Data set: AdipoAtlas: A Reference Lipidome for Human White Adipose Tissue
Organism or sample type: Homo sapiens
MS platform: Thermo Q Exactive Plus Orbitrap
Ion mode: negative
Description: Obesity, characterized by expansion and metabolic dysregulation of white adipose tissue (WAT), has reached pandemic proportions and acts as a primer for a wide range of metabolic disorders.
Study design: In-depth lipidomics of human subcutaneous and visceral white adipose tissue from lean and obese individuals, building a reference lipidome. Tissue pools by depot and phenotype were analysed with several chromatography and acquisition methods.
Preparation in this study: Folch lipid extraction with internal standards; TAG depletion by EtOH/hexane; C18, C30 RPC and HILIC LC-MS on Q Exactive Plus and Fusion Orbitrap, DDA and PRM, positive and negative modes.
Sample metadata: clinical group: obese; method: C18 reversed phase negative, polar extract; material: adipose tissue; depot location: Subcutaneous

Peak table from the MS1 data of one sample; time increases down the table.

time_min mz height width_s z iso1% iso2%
15.24 216.937 5.7e4 8 - - -
15.25 419.353 1.2e5 9 1 33 -
15.25 515.897 4.3e4 59 - - -
15.26 160.976 1.2e5 37 - - -
15.26 578.869 7.7e4 60 - - -
15.26 724.872 4.0e4 29 - - -
15.26 512.878 3.8e4 43 - - -
15.27 520.849 5.8e4 32 - - -
15.28 774.529 3.6e5 25 1 43 12
15.28 138.860 1.8e5 418 - - -
15.28 232.764 6.5e4 28 - - -
15.28 230.766 6.3e4 28 - - -
15.29 646.856 4.1e4 49 - - -
15.30 310.931 7.5e5 88 - - -
15.30 604.872 5.3e4 23 - - -
15.33 234.761 4.8e4 32 - - -
15.34 721.550 8.1e4 13 1 50 -
15.34 842.516 6.0e4 18 - - -
15.43 800.545 4.5e5 19 - - -
15.43 707.487 6.9e4 18 1 46 -
15.43 936.520 4.6e4 16 - - -
15.43 598.505 4.6e4 11 1 56 -
15.48 918.548 4.5e4 22 1 58 -
15.48 851.563 1.5e5 21 - - -
15.48 937.511 7.3e4 11 - - -
15.51 673.526 3.9e4 11 1 39 -
15.52 850.560 2.5e5 22 - - -
15.52 801.537 1.7e5 11 1 68 14
15.52 869.523 1.2e5 13 1 49 -
15.52 263.877 6.9e4 129 - - -
15.52 797.534 5.4e4 13 1 45 -
15.52 769.503 4.7e4 10 - - -
15.52 852.566 4.6e4 14 - - -
15.53 762.508 5.1e4 20 1 48 -
15.54 172.958 8.3e4 9 - - -
15.55 256.955 1.1e5 59 - - -
15.59 216.937 4.7e4 30 - - -
15.60 1173.761 2.1e5 9 1 80 -
15.64 538.484 1.0e5 11 - - -
15.66 828.564 5.5e4 19 1 43 -
15.67 160.976 1.2e5 10 - - -
15.67 745.503 4.6e4 13 1 40 -
15.69 539.487 4.2e4 10 - - -
15.70 824.545 6.8e5 13 1 50 -
15.70 892.532 1.2e5 14 1 51 -
15.70 780.518 8.8e4 12 1 45 -
15.70 960.519 5.9e4 14 - - -
15.73 265.875 4.1e4 106 - - -
15.73 806.534 4.1e4 18 - - -
15.76 759.566 6.4e4 11 - - -
15.77 826.561 2.5e5 20 1 55 -
15.77 1175.776 2.2e5 9 1 81 30
15.77 762.529 8.2e4 15 1 43 -
15.77 763.560 6.0e4 15 1 51 -
15.77 115.021 5.0e4 39 - - -
15.80 169.833 4.2e4 17 - - -
15.81 894.548 5.6e4 17 - - -
15.82 792.519 5.2e4 12 1 43 -
15.83 808.550 1.3e5 16 1 52 -
15.85 100.904 1.8e5 360 - - -
15.85 205.014 7.0e4 10 - - -
15.85 594.854 3.8e4 9 - - -
15.86 105.017 8.1e4 25 - - -
15.86 204.017 5.8e4 10 - - -
15.86 136.863 8.4e5 115 - - -
15.87 519.386 1.4e5 9 1 40 -
15.87 104.021 4.0e4 36 - - -
15.88 100.905 2.4e5 364 - - -
15.89 812.545 7.4e4 13 - - -
15.90 801.549 1.8e5 19 1 28 -
15.90 868.532 8.7e4 19 1 55 -
15.91 586.505 1.3e5 11 1 44 -
15.91 591.348 4.3e4 10 - - -
15.91 625.449 4.2e4 8 1 41 -
15.98 1068.668 1.1e5 10 1 64 -
15.98 1012.495 5.7e4 11 - - -
15.98 576.476 3.9e4 12 - - -
15.99 808.534 4.6e5 12 1 40 -
15.99 944.508 1.2e5 10 - - -
15.99 743.556 6.5e4 17 - - -
15.99 798.505 4.8e4 11 1 42 34
16.00 876.521 2.3e5 9 - - -
16.00 870.504 4.8e4 10 1 40 -
16.03 165.979 1.3e5 45 - - -
16.03 622.466 6.6e4 7 1 37 -
16.03 234.761 4.6e4 7 - - -
16.04 180.899 4.2e4 7 - - -
16.04 210.884 3.9e4 20 - - -
16.04 668.456 3.9e4 4 1 44 -
16.05 158.975 1.0e6 19 - - -
16.05 544.450 5.7e5 9 1 35 33
16.05 159.975 1.2e5 32 - - -
16.05 136.872 8.7e4 6 - - -
16.05 138.869 3.8e4 5 - - -
16.05 296.951 5.7e4 8 - - -
16.05 190.891 4.0e4 8 - - -
16.06 100.933 4.9e5 20 - - -
16.06 157.012 1.6e5 47 - - -
16.06 572.473 9.7e4 10 - - -
16.06 188.894 4.7e4 7 - - -
16.07 180.973 7.2e5 354 1 3 -
16.07 110.934 1.5e5 468 - - -
16.07 113.989 1.3e5 74 - - -
16.07 134.875 7.5e4 7 - - -
16.07 144.904 7.2e4 8 - - -
16.07 156.981 7.0e4 28 - - -
16.07 146.901 6.2e4 9 - - -
16.07 178.865 4.1e4 5 - - -
16.08 139.007 3.7e5 17 - - -
16.08 198.922 6.6e4 10 - - -
16.09 226.966 9.9e5 5 1 14 17
16.09 114.989 1.1e5 11 - - -
16.09 178.949 1.1e5 9 - - -
16.09 130.983 1.0e5 12 - - -
16.09 114.990 5.1e4 25 - - -
16.10 146.961 2.0e5 892 - - -
16.10 333.898 9.6e4 7 - - -
16.10 209.095 4.9e4 13 - - -
16.10 124.991 4.4e4 11 - - -
16.10 335.896 3.8e4 9 - - -
16.11 742.553 3.4e5 17 - - -
16.11 788.545 1.6e5 10 1 54 -
16.11 152.925 9.1e4 17 - - -
16.11 101.934 7.7e4 31 - - -
16.11 265.148 7.2e4 11 - - -
16.11 137.028 4.2e4 9 - - -
16.12 570.466 9.1e5 9 1 50 -
16.12 747.520 5.2e5 9 1 47 -
16.12 100.933 5.2e5 2 - - -
16.12 739.540 2.9e5 14 - - -
16.12 108.935 2.8e5 105 - - -
16.12 788.523 2.6e5 10 1 50 -
16.12 776.523 1.8e5 17 1 47 15
16.12 249.978 1.5e5 25 - - -
16.12 836.544 1.2e5 10 1 50 -
16.12 802.538 1.2e5 10 1 36 -
16.12 573.466 1.1e5 10 - - -
16.12 810.528 1.1e5 9 1 70 -
16.12 814.539 1.1e5 10 - - -
16.12 154.933 8.6e4 11 - - -
16.12 663.536 6.8e4 7 - - -
16.12 548.325 6.0e4 13 - - -
16.12 877.579 5.8e4 15 - - -
16.12 200.919 4.6e4 8 - - -
16.12 531.238 4.6e4 8 - - -
16.12 785.553 4.4e4 7 - - -
16.12 196.023 4.3e4 10 - - -
16.12 156.929 5.4e4 9 - - -
16.12 975.606 4.7e4 7 - - -
16.12 842.525 4.4e4 10 - - -
16.12 154.923 4.4e4 18 - - -
16.14 784.550 8.5e4 10 - - -
16.15 721.502 3.9e5 11 - - -
16.15 597.485 3.6e5 10 1 36 -
16.15 841.520 9.6e4 11 - - -
16.15 128.035 9.0e4 16 - - -
16.15 756.518 7.3e4 9 - - -
16.15 974.603 6.5e4 9 - - -
16.15 110.943 6.3e4 11 - - -
16.15 662.477 5.0e4 10 - - -
16.15 693.471 4.1e4 12 - - -
16.15 387.114 4.0e4 9 - - -
16.15 528.463 4.0e4 13 - - -
16.16 531.349 2.9e5 8 1 36 -
16.16 146.961 1.4e5 42 - - -
16.16 545.346 5.3e4 8 1 36 -
16.17 100.933 5.0e5 5 - - -
16.17 108.935 3.3e5 5 - - -
16.18 572.463 2.4e5 10 - - -
16.18 117.000 1.2e5 10 - - -
16.18 694.472 5.9e4 11 - - -
16.18 749.525 5.0e4 9 - - -
16.18 146.923 4.2e4 10 - - -
16.18 110.934 1.3e5 10 - - -
16.18 514.275 1.2e5 15 1 40 -
16.18 534.487 1.2e5 10 - - -
16.19 737.537 4.9e5 13 1 47 -
16.19 860.609 4.4e4 10 1 62 -
16.20 850.560 6.8e5 12 1 57 14
16.20 906.616 4.6e5 10 1 57 18
16.20 722.506 1.6e5 10 1 33 -
16.20 688.544 1.5e5 12 - - -
16.20 648.482 1.3e5 10 1 41 -
16.20 146.938 1.2e5 13 - - -
16.20 190.928 1.0e5 13 - - -
16.20 799.527 1.0e5 13 1 29 -
16.20 584.489 9.4e4 9 - - -
16.20 530.353 8.2e4 8 - - -
16.20 606.491 7.7e4 7 1 33 -
16.20 597.304 6.5e4 13 - - -
16.20 752.525 5.3e4 5 - - -
16.20 298.980 4.3e4 14 - - -
16.21 100.933 5.4e5 6 - - -
16.21 760.558 3.0e5 10 1 41 -
16.21 788.553 2.2e5 9 - - -
16.21 809.553 1.9e5 16 - - -
16.21 547.322 1.6e5 15 - - -
16.21 806.534 1.5e5 9 1 46 -
16.21 751.511 1.5e5 9 - - -
16.21 451.291 1.4e5 16 1 27 -
16.21 786.529 1.4e5 7 1 44 -
16.21 751.562 1.1e5 8 1 47 -
16.21 876.576 1.0e5 12 - - -
16.21 764.555 7.3e4 13 1 50 -
16.21 720.497 6.4e4 14 - - -
16.21 707.487 5.6e4 9 - - -
16.21 746.542 5.1e4 11 - - -
16.21 575.356 4.4e4 8 - - -
16.22 1451.135 1.8e5 11 - - -
16.22 102.902 1.2e5 432 - - -
16.22 782.534 1.1e5 11 1 48 -
16.22 812.545 7.3e4 7 1 51 -
16.22 145.050 7.0e4 46 - - -
16.22 535.491 6.0e4 7 - - -
16.22 624.520 4.6e4 7 1 51 -
16.22 818.562 3.8e4 11 - - -
16.23 102.949 4.5e4 13 - - -
16.24 108.935 2.5e5 4 - - -
16.24 147.066 4.0e4 17 - - -
16.26 750.508 3.6e5 8 - - -
16.26 687.542 3.2e5 14 - - -
16.26 789.557 9.7e4 9 1 30 -
16.26 861.545 6.1e4 11 - - -
16.27 790.539 6.4e5 10 1 52 12
16.27 808.550 3.8e5 16 - - -
16.27 178.978 2.7e5 10 - - -
16.27 1450.132 1.8e5 10 - - -
16.27 818.534 1.8e5 8 1 55 12
16.27 877.523 1.1e5 17 1 57 22
16.27 606.510 9.0e4 8 1 46 -
16.27 1452.139 7.6e4 10 - - -
16.27 918.548 7.2e4 15 - - -
16.27 519.366 6.2e4 10 - - -
16.27 714.508 5.9e4 7 1 35 -
16.27 747.530 5.6e4 12 - - -
16.27 831.527 4.8e4 15 - - -
16.27 772.609 4.4e4 12 - - -
16.27 1485.203 4.4e4 9 1 73 -
16.27 844.549 3.9e4 7 1 53 -
16.28 100.905 2.4e5 19 - - -
16.29 134.865 1.1e6 18 - - -
16.29 115.921 3.9e5 6 - - -
16.29 518.370 3.8e4 10 - - -
16.30 884.544 1.6e5 17 - - -
16.30 834.566 8.4e4 20 1 53 -
16.30 659.513 4.3e4 9 - - -
16.31 832.511 7.0e4 13 1 45 -
16.32 883.540 3.5e5 15 - - -
16.32 850.625 2.0e5 12 - - -
16.32 945.510 6.1e4 11 1 42 -
16.33 805.524 6.9e4 20 - - -
16.37 134.865 8.4e5 11 - - -
16.37 158.978 4.5e5 67 - - -
16.37 1019.515 3.9e4 11 - - -
16.37 851.628 8.9e4 12 1 45 -
16.37 918.612 5.3e4 11 1 57 18
16.38 951.527 9.7e4 10 1 52 -
16.39 178.978 2.9e5 4 - - -
16.39 818.516 1.1e5 11 1 46 -
16.40 226.966 1.7e5 3 - - -
16.41 781.631 6.0e4 15 - - -
16.41 160.976 5.6e4 4 - - -
16.42 750.529 9.3e5 13 1 43 11
16.43 762.508 9.5e4 10 1 45 -
16.50 773.581 9.3e5 13 1 44 10
16.50 844.532 4.7e5 15 1 42 11
16.50 720.497 3.1e5 12 1 59 -
16.50 746.513 1.1e5 13 - - -
16.50 912.519 1.1e5 17 1 68 -
16.50 841.568 8.7e4 16 1 42 15
16.50 836.581 7.6e4 13 - - -
16.52 100.905 1.5e5 2 - - -
16.53 556.494 7.5e4 11 1 37 -
16.53 766.515 4.2e4 15 - - -
16.55 178.978 2.6e5 4 1 5 -
16.56 132.868 1.0e6 4 - - -
16.58 226.966 9.2e4 4 - - -
16.59 885.549 9.0e5 9 1 51 15
16.59 894.547 7.0e5 10 1 51 -
16.59 206.972 3.0e5 11 - - -
16.59 744.563 2.8e5 10 1 43 12
16.59 829.569 2.2e5 9 1 19 -
16.59 962.535 1.8e5 12 1 54 -
16.59 920.563 1.4e5 11 1 54 19
16.59 740.524 1.2e5 8 1 45 -
16.59 810.566 1.1e5 15 1 52 15
16.59 784.549 8.7e4 19 1 50 -
16.59 816.531 8.3e4 11 1 52 -
16.59 956.518 6.6e4 9 1 45 -
16.59 953.536 6.1e4 8 1 51 15
16.59 884.518 4.9e4 7 - - -
16.60 100.905 1.7e5 17 - - -
16.60 766.539 8.4e4 5 - - -
16.60 1030.522 5.1e4 12 - - -
16.61 134.865 7.7e5 7 - - -
16.62 160.976 5.8e4 22 - - -
16.63 115.921 1.2e5 4 - - -
16.63 226.966 9.6e4 9 - - -
16.64 794.534 5.4e5 11 1 47 11
16.64 761.581 8.2e4 12 - - -
16.64 688.492 5.9e4 11 - - -
16.64 461.364 5.5e4 11 1 37 -
16.64 893.587 4.5e4 16 1 53 -
16.64 676.492 4.4e4 18 - - -
16.68 115.921 1.1e5 9 - - -
16.68 878.592 6.3e4 18 - - -
16.69 590.492 4.3e5 10 1 42 34
16.69 554.514 3.8e5 11 - - -
16.69 668.508 2.5e5 11 1 38 -
16.69 747.518 2.0e5 12 1 43 12
16.69 820.550 1.9e5 13 1 50 -
16.69 184.007 1.7e5 8 - - -
16.69 617.511 9.6e4 9 1 39 -
16.69 580.511 8.3e4 11 - - -
16.69 862.520 4.6e4 10 - - -
16.69 762.584 4.2e4 12 - - -
16.72 178.978 1.9e5 2 - - -
16.72 555.517 1.6e5 11 1 22 -
16.72 644.547 9.0e4 11 1 50 -
16.72 600.495 7.2e4 12 - - -
16.72 239.059 6.0e4 9 - - -
16.73 165.041 5.6e4 9 - - -
16.73 802.599 5.3e4 5 1 51 -
16.73 581.515 4.1e4 8 - - -
16.75 738.508 4.1e5 11 1 46 -
16.75 568.494 3.5e5 11 - - -
16.75 178.978 1.8e5 3 - - -
16.75 802.521 7.4e4 16 1 42 -
16.75 600.501 6.0e4 5 1 48 -
16.75 313.078 5.6e4 9 - - -
16.75 802.529 4.8e4 4 1 66 -
16.75 605.526 4.2e4 9 1 38 -
16.77 569.498 1.3e5 12 1 22 -
16.80 134.865 6.3e5 12 - - -
16.80 178.978 2.0e5 2 - - -
16.81 870.547 9.7e5 19 1 51 -
16.81 134.866 5.6e5 5 - - -
16.81 834.565 3.1e5 15 - - -
16.82 226.966 6.8e4 3 - - -
16.82 742.539 8.8e4 7 1 50 -
16.83 100.905 1.5e5 5 - - -
16.83 835.569 1.5e5 14 - - -
16.84 819.550 4.6e4 15 - - -
16.85 749.581 8.1e5 15 1 43 12
16.85 896.563 1.8e5 37 1 55 16
16.85 792.531 1.2e5 16 1 61 -
16.85 860.581 6.3e4 14 1 52 28
16.86 872.554 1.3e5 20 1 28 7
16.86 226.966 8.7e4 2 - - -
16.86 817.569 7.1e4 15 - - -
16.86 933.522 5.2e4 18 - - -
16.89 770.534 8.5e4 12 - - -
16.89 932.518 7.2e4 19 - - -
16.89 860.518 6.4e4 15 - - -
16.89 160.976 6.1e4 5 - - -
16.90 940.541 4.6e4 21 - - -
16.91 766.540 4.4e4 16 - - -
16.92 108.935 1.5e5 65 - - -
16.94 771.537 4.3e4 10 - - -
16.95 134.865 7.5e5 6 - - -
16.95 206.972 3.4e5 61 1 6 -
16.95 938.535 3.0e5 21 1 51 -
16.95 714.508 2.5e5 10 1 40 11
16.95 226.966 1.7e5 12 - - -
16.95 1006.522 1.1e5 9 1 50 -
16.95 758.534 8.5e4 13 1 48 -
16.95 741.527 8.2e4 9 - - -
16.95 598.505 5.4e4 10 1 34 -
16.95 964.550 5.2e4 35 1 68 23
16.95 446.906 5.2e4 7 - - -
16.95 1000.505 5.0e4 20 - - -
16.95 248.960 3.7e5 11 - - -
16.95 178.978 2.9e5 15 - - -
16.95 310.931 1.4e5 12 - - -
16.95 378.918 1.0e5 10 - - -
16.95 256.955 5.4e4 16 - - -
16.95 164.927 4.7e4 11 - - -
16.96 186.929 3.8e4 13 - - -
16.97 316.948 2.1e5 10 - - -
16.97 384.935 7.7e4 8 - - -
16.97 294.953 7.5e4 8 - - -
16.97 160.976 6.6e4 28 - - -
16.97 452.923 4.1e4 7 - - -
16.98 362.941 5.9e4 8 - - -
16.98 102.957 5.5e4 10 - - -
17.00 100.905 1.6e5 11 - - -
17.00 115.921 1.4e5 19 - - -
17.01 740.524 1.5e5 11 - - -
17.01 134.865 7.3e5 17 - - -
17.01 746.513 4.7e5 10 1 54 13
17.01 761.581 2.8e5 12 1 45 11
17.01 808.550 2.3e5 12 - - -
17.01 773.533 1.1e5 11 - - -
17.01 814.500 5.8e4 8 1 47 -
17.02 772.528 1.3e5 11 - - -
17.02 631.542 5.4e4 11 - - -
17.04 1001.566 5.4e4 8 1 57 14
17.04 774.536 4.1e4 12 1 27 -
17.05 809.553 1.2e5 12 - - -
17.05 862.597 4.9e4 30 - - -
